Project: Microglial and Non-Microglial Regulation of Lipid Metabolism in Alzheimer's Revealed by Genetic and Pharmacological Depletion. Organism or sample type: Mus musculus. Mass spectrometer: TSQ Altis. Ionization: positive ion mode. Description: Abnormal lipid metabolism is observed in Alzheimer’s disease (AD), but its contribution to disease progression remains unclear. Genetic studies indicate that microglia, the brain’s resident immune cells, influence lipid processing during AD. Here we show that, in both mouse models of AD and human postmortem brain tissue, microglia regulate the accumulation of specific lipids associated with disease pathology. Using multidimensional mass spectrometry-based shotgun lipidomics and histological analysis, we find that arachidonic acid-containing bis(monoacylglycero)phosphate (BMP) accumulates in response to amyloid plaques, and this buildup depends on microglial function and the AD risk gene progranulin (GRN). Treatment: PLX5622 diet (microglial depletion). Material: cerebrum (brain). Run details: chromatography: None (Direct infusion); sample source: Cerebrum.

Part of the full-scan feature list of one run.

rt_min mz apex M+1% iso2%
0.99 876.6 2.9e5 - -
0.99 997.6 2.6e5 - -
0.99 909.9 2.5e5 - -
0.99 917.5 2.5e5 - -
0.99 634.4 2.4e5 - -
0.99 924.1 2.4e5 - -
0.99 908.7 2.3e5 - -
0.99 891.1 2.2e5 - -
0.99 882.2 2.0e5 - -
1.00 864.6 3.3e5 - -
1.00 981.4 2.7e5 - -
1.00 875.7 2.5e5 - -
1.00 947.9 2.5e5 - -
1.00 935.6 2.4e5 - -
1.00 945.4 2.3e5 - -
1.00 922.3 2.3e5 - -
1.00 716.1 2.2e5 - -
1.00 975.7 2.1e5 - -
1.00 959.0 2.1e5 - -
1.00 648.9 1.8e5 - -
1.00 658.5 1.8e5 - -
1.00 610.9 1.4e5 - -
1.02 895.3 3.1e5 - -
1.02 705.9 2.6e5 - -
1.02 940.6 2.5e5 - -
1.02 972.3 2.5e5 94 -
1.02 984.6 2.4e5 - -
1.02 932.4 2.3e5 - -
1.02 660.8 2.1e5 - -
1.02 655.5 2.1e5 - -
1.02 616.7 1.7e5 - -
1.02 612.3 1.2e5 - -
1.03 852.6 3.9e5 - -
1.03 898.3 3.2e5 - -
1.03 965.1 2.5e5 - -
1.03 950.3 2.4e5 - -
1.03 939.0 1.5e5 - -
1.04 973.7 3.0e5 - -
1.04 663.1 2.7e5 60 -
1.04 907.8 2.2e5 - -
1.04 631.1 2.2e5 - -
1.04 952.4 2.2e5 - -
1.06 621.5 3.1e5 - -
1.06 825.3 3.1e5 - -
1.06 954.5 2.5e5 - -
1.06 668.8 1.6e5 - -
1.06 657.0 1.4e5 - -
1.07 934.3 2.3e5 - -
1.07 691.7 2.2e5 - -
1.08 750.7 6.3e5 - -
1.08 600.9 2.7e5 - -
1.08 869.0 2.6e5 - -
1.08 726.9 2.6e5 - -
1.08 968.7 2.5e5 - -
1.08 671.3 2.4e5 - -
1.08 936.9 2.3e5 - -
1.08 944.5 2.1e5 - -
1.08 615.9 1.3e5 - -
1.10 941.5 2.9e5 - -
1.10 881.4 2.6e5 - -
1.10 918.4 2.3e5 - -
1.10 931.9 2.1e5 - -
1.10 639.6 1.8e5 - -
1.10 643.8 1.4e5 - -
1.11 899.8 4.2e5 - -
1.11 912.7 3.0e5 - -
1.11 949.0 2.3e5 - -
1.11 901.3 2.3e5 - -
1.11 667.0 1.7e5 - -
1.11 608.5 1.7e5 - -
1.12 913.6 4.7e5 - -
1.12 690.2 3.0e5 - -
1.12 939.3 2.7e5 - -
1.12 883.0 2.5e5 - -
1.12 956.2 2.4e5 - -
1.12 967.1 2.3e5 88 -
1.14 823.1 4.4e5 - -
1.14 895.5 3.6e5 - -
1.14 728.6 2.9e5 - -
1.14 659.7 2.9e5 - -
1.14 943.0 2.7e5 - -
1.14 852.2 2.6e5 - -
1.14 719.8 2.6e5 - -
1.14 874.7 2.5e5 - -
1.14 962.1 2.5e5 - -
1.14 971.8 2.4e5 - -
1.14 886.8 2.1e5 - -
1.14 625.9 1.4e5 - -
1.15 829.7 4.0e5 - -
1.15 827.5 3.6e5 - -
1.15 726.0 2.9e5 - -
1.15 892.6 2.7e5 - -
1.15 882.0 2.1e5 - -
1.16 970.3 3.1e5 - -
1.16 983.0 2.8e5 86 -
1.16 940.2 2.6e5 - -
1.16 920.5 2.5e5 - -
1.16 994.5 1.9e5 - -
1.16 671.9 1.1e5 - -
1.18 718.9 2.3e5 - -
1.19 731.3 3.9e5 - -
1.19 860.6 3.4e5 - -
1.19 661.3 2.2e5 - -
1.19 714.6 2.1e5 - -
1.19 712.9 2.1e5 - -
1.19 660.4 1.6e5 - -
1.20 898.3 3.7e5 - -
1.20 955.4 2.7e5 - -
1.20 996.3 2.7e5 - -
1.20 961.4 2.6e5 - -
1.20 976.7 2.2e5 - -
1.22 826.1 3.4e5 - -
1.22 968.4 2.8e5 - -
1.22 992.4 2.8e5 - -
1.22 668.8 2.8e5 - -
1.22 931.5 2.6e5 - -
1.22 943.5 2.6e5 - -
1.22 991.5 2.5e5 - -
1.22 917.9 2.3e5 - -
1.22 729.0 2.2e5 - -
1.22 947.8 2.2e5 - -
1.22 672.4 2.2e5 - -
1.22 639.3 2.2e5 - -
1.22 611.7 2.0e5 - -
1.22 604.1 2.0e5 - -
1.22 640.3 1.8e5 - -
1.22 663.9 1.7e5 - -
1.22 649.6 1.7e5 - -
1.22 657.9 1.3e5 - -
1.23 894.8 3.3e5 - -
1.23 916.0 3.0e5 - -
1.23 718.5 2.8e5 - -
1.23 887.8 2.7e5 - -
1.23 874.4 2.7e5 - -
1.23 948.5 2.6e5 - -
1.23 923.2 2.2e5 - -
1.23 957.1 2.1e5 - -
1.23 631.9 2.0e5 - -
1.23 621.0 2.0e5 - -
1.23 650.7 1.7e5 - -
1.24 980.8 2.6e5 - -
1.24 629.7 2.5e5 - -
1.24 886.1 2.4e5 - -
1.24 699.8 2.2e5 - -
1.24 628.5 1.7e5 - -
1.24 608.1 1.0e5 - -
1.26 966.1 2.4e5 - -
1.26 657.5 1.9e5 - -
1.26 638.9 1.7e5 - -
1.26 606.2 1.3e5 - -
1.26 618.1 1.1e5 - -
1.27 822.7 7.3e5 - -
1.27 676.6 2.8e5 - -
1.27 998.4 2.7e5 - -
1.27 929.8 2.6e5 - -
1.27 872.2 2.3e5 - -
1.28 879.5 3.0e5 - -
1.28 953.1 1.9e5 - -
1.28 678.7 1.7e5 - -
1.28 602.1 1.2e5 - -
1.30 847.0 3.5e5 - -
1.30 621.9 1.7e5 - -
1.30 637.9 1.4e5 - -
1.31 853.8 3.5e5 - -
1.31 727.5 3.4e5 - -
1.31 916.4 3.2e5 - -
1.31 995.6 2.7e5 - -
1.31 933.7 2.7e5 - -
1.31 955.0 2.6e5 - -
1.31 955.9 2.6e5 - -
1.31 703.0 2.4e5 - -
1.31 861.3 2.4e5 - -
1.31 945.2 2.3e5 - -
1.31 686.5 2.0e5 - -
1.32 750.5 1.0e6 - -
1.32 850.1 3.4e5 - -
1.32 877.6 3.1e5 - -
1.32 918.3 2.9e5 - -
1.32 966.7 2.8e5 - -
1.32 940.8 2.5e5 - -
1.32 628.0 1.3e5 - -
1.34 824.2 4.0e5 - -
1.34 687.3 2.8e5 - -
1.34 988.5 2.4e5 - -
1.34 910.4 2.3e5 - -
1.34 926.4 2.3e5 - -
1.34 652.2 2.3e5 - -
1.34 986.7 2.2e5 - -
1.34 883.3 2.0e5 - -
1.34 647.9 1.8e5 - -
1.34 633.8 1.4e5 - -
1.35 750.0 4.2e5 - -
1.35 728.3 3.1e5 - -
1.35 997.7 3.1e5 - -
1.35 872.5 3.0e5 - -
1.35 906.7 2.8e5 - -
1.35 949.3 2.2e5 - -
1.35 993.2 2.2e5 - -
1.35 665.6 1.7e5 - -
1.35 641.5 1.7e5 - -
